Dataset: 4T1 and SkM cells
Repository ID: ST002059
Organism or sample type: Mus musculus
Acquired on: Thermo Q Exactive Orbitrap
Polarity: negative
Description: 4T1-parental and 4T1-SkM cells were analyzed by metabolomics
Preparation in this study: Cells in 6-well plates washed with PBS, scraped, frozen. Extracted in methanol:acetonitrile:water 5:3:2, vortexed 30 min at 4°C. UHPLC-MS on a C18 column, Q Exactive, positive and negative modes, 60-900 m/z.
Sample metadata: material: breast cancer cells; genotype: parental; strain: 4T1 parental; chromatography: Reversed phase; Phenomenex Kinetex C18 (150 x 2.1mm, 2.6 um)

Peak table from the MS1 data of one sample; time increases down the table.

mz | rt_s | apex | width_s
109.022 | 3 | 2.4e3 | 4
130.012 | 4 | 2.9e3 | 3
180.077 | 5 | 4.0e3 | 5
122.966 | 5 | 3.4e3 | 6
141.049 | 5 | 3.3e3 | 4
198.931 | 5 | 3.0e3 | 4
142.989 | 5 | 2.7e3 | 6
91.029 | 6 | 8.3e4 | 6
101.023 | 7 | 5.3e4 | 19
100.998 | 7 | 1.0e4 | 3
145.051 | 7 | 7.6e3 | 2
107.037 | 7 | 2.8e3 | 10
183.933 | 7 | 2.0e3 | 4
199.097 | 8 | 3.8e3 | 7
183.077 | 8 | 3.1e3 | 12
199.047 | 9 | 2.9e3 | 6
190.888 | 9 | 2.8e3 | 3
145.051 | 9 | 7.8e3 | 11
171.047 | 9 | 3.5e3 | 19
135.038 | 9 | 2.8e3 | 3
86.006 | 9 | 2.6e3 | 3
96.976 | 10 | 1.7e4 | 6
158.045 | 10 | 3.7e3 | 28
212.960 | 10 | 3.6e3 | 23
96.044 | 10 | 3.4e3 | 24
198.965 | 10 | 3.4e3 | 11
188.022 | 10 | 2.9e3 | 4
235.170 | 10 | 3.9e3 | 27
117.037 | 10 | 3.2e3 | 3
157.920 | 10 | 3.1e3 | 9
134.024 | 10 | 2.7e3 | 3
180.033 | 10 | 2.5e3 | 6
155.082 | 11 | 3.3e3 | 11
124.001 | 11 | 2.7e3 | 6
111.038 | 11 | 3.3e3 | 23
130.013 | 12 | 4.0e3 | 7
130.956 | 12 | 2.9e3 | 6
127.995 | 12 | 2.5e3 | 8
153.041 | 12 | 3.4e3 | 8
154.974 | 12 | 3.4e3 | 16
121.030 | 13 | 7.0e3 | 27
144.056 | 13 | 3.2e3 | 4
230.955 | 13 | 3.0e3 | 4
338.989 | 13 | 2.9e3 | 8
132.945 | 13 | 2.8e3 | 16
142.086 | 13 | 2.6e3 | 7
91.029 | 13 | 7.8e4 | 3
129.017 | 13 | 4.3e3 | 18
153.055 | 13 | 3.9e3 | 14
150.961 | 13 | 2.3e3 | 4
143.034 | 14 | 4.4e3 | 23
185.056 | 14 | 4.1e3 | 23
198.051 | 14 | 3.3e3 | 5
98.972 | 14 | 3.3e3 | 7
98.954 | 14 | 2.5e3 | 5
343.140 | 14 | 2.5e3 | 6
130.013 | 14 | 4.6e3 | 6
92.973 | 14 | 4.2e3 | 7
110.969 | 14 | 3.5e3 | 6
148.039 | 14 | 3.3e3 | 13
179.070 | 14 | 2.8e3 | 8
102.026 | 14 | 1.9e3 | 5
108.055 | 15 | 3.5e3 | 7
123.044 | 15 | 3.1e3 | 14
91.029 | 16 | 7.4e4 | 2
152.034 | 16 | 3.8e3 | 13
216.928 | 16 | 3.4e3 | 7
253.987 | 16 | 3.0e3 | 7
199.097 | 16 | 3.0e3 | 6
117.037 | 16 | 2.8e3 | 5
96.976 | 16 | 1.6e4 | 4
223.083 | 16 | 2.7e3 | 6
86.006 | 16 | 2.5e3 | 4
149.023 | 17 | 2.9e3 | 8
130.013 | 18 | 4.1e3 | 6
208.072 | 18 | 3.3e3 | 9
174.051 | 18 | 3.0e3 | 13
227.165 | 18 | 3.0e3 | 4
220.960 | 18 | 2.9e3 | 17
212.067 | 18 | 2.8e3 | 3
150.961 | 18 | 2.6e3 | 12
164.963 | 18 | 3.0e3 | 6
124.000 | 18 | 2.8e3 | 5
186.938 | 18 | 2.7e3 | 7
166.956 | 18 | 2.3e3 | 4
96.976 | 19 | 1.6e4 | 5
98.972 | 19 | 3.4e3 | 8
129.018 | 19 | 3.4e3 | 16
160.035 | 19 | 2.8e3 | 10
138.055 | 19 | 3.0e3 | 8
104.010 | 19 | 2.2e3 | 9
92.973 | 20 | 3.5e3 | 13
136.050 | 20 | 1.0e5 | 4
98.954 | 20 | 2.6e3 | 3
158.006 | 20 | 2.6e3 | 4
92.006 | 22 | 2.4e3 | 5
244.875 | 23 | 3.1e3 | 7
96.976 | 23 | 1.4e4 | 3
123.007 | 23 | 4.8e3 | 18
180.925 | 23 | 3.5e3 | 23
147.067 | 23 | 3.4e3 | 11
130.013 | 24 | 4.0e3 | 4
134.024 | 24 | 4.0e3 | 8
186.051 | 24 | 3.7e3 | 21
114.989 | 24 | 3.1e3 | 9
172.072 | 24 | 2.7e3 | 3
110.969 | 24 | 3.1e3 | 7
183.077 | 24 | 2.4e3 | 4
93.008 | 25 | 1.4e4 | 10
100.998 | 25 | 1.0e4 | 9
152.034 | 25 | 3.1e3 | 4
185.092 | 25 | 3.0e3 | 7
102.026 | 25 | 2.9e3 | 3
142.989 | 25 | 2.7e3 | 4
173.046 | 25 | 2.7e3 | 8
98.954 | 25 | 2.7e3 | 4
146.965 | 25 | 2.1e3 | 4
190.014 | 25 | 1.9e3 | 4
101.034 | 25 | 3.4e4 | 13
134.071 | 25 | 2.6e3 | 4
91.029 | 26 | 6.8e4 | 5
109.014 | 26 | 3.7e3 | 16
183.934 | 26 | 2.5e3 | 6
98.972 | 26 | 3.8e3 | 8
149.023 | 27 | 3.3e3 | 8
145.051 | 27 | 6.4e3 | 6
129.018 | 27 | 3.8e3 | 6
130.013 | 27 | 3.2e3 | 3
241.181 | 27 | 3.1e3 | 11
142.011 | 27 | 3.0e3 | 19
198.965 | 27 | 2.3e3 | 3
235.973 | 28 | 4.2e3 | 6
211.133 | 28 | 3.2e3 | 6
155.034 | 28 | 3.2e3 | 4
183.138 | 28 | 3.2e3 | 11
168.077 | 28 | 3.1e3 | 5
195.051 | 28 | 3.0e3 | 6
124.000 | 28 | 2.7e3 | 7
92.006 | 28 | 2.6e3 | 4
174.886 | 28 | 2.5e3 | 8
150.066 | 28 | 1.3e4 | 13
198.051 | 28 | 3.4e3 | 3
201.112 | 28 | 2.9e3 | 6
239.871 | 28 | 2.6e3 | 4
180.077 | 28 | 2.6e3 | 5
96.976 | 29 | 1.4e4 | 5
199.097 | 29 | 3.2e3 | 3
116.979 | 29 | 3.0e3 | 17
108.055 | 29 | 2.8e3 | 4
157.005 | 29 | 2.5e3 | 7
207.942 | 29 | 3.1e3 | 3
141.049 | 30 | 2.9e3 | 6
101.023 | 30 | 5.2e4 | 12
164.963 | 30 | 3.7e3 | 8
139.075 | 30 | 3.1e3 | 5
98.954 | 30 | 2.9e3 | 3
158.006 | 30 | 2.5e3 | 3
402.995 | 31 | 1.6e4 | 5
120.037 | 31 | 4.2e3 | 24
234.976 | 31 | 4.1e3 | 13
185.056 | 31 | 3.3e3 | 4
86.006 | 31 | 2.9e3 | 11
565.048 | 31 | 2.8e4 | 2
606.075 | 31 | 2.5e4 | 2
302.534 | 31 | 2.2e4 | 2
611.145 | 31 | 8.8e3 | 2
482.961 | 31 | 7.5e3 | 3
481.977 | 31 | 4.4e3 | 2
130.013 | 31 | 4.1e3 | 4
125.054 | 31 | 2.8e3 | 9
136.961 | 32 | 3.9e4 | 2
214.939 | 32 | 2.3e4 | 2
236.887 | 32 | 1.3e4 | 2
186.938 | 32 | 7.4e3 | 3
388.945 | 32 | 6.7e3 | 2
178.972 | 32 | 6.9e4 | 2
336.887 | 32 | 5.4e4 | 1
118.950 | 32 | 1.6e4 | 1
138.979 | 32 | 5.5e3 | 2
434.864 | 33 | 3.2e4 | 2
188.980 | 33 | 2.4e4 | 1
175.946 | 33 | 2.0e4 | 1
477.724 | 33 | 1.5e4 | 1
294.872 | 33 | 5.9e4 | 2
630.818 | 33 | 2.7e4 | 2
232.902 | 33 | 2.6e4 | 2
194.900 | 33 | 9.4e4 | 5
330.879 | 33 | 3.4e4 | 4
728.795 | 33 | 2.5e4 | 3
138.889 | 34 | 3.1e4 | 3
178.883 | 34 | 3.0e4 | 3
230.991 | 34 | 2.4e4 | 2
274.913 | 34 | 1.3e4 | 2
103.002 | 34 | 6.2e4 | 3
152.886 | 34 | 2.6e4 | 2
119.024 | 34 | 2.6e4 | 2
526.833 | 34 | 1.7e4 | 3
275.017 | 34 | 1.6e4 | 2
118.898 | 34 | 6.1e4 | 4
512.862 | 34 | 1.5e4 | 2
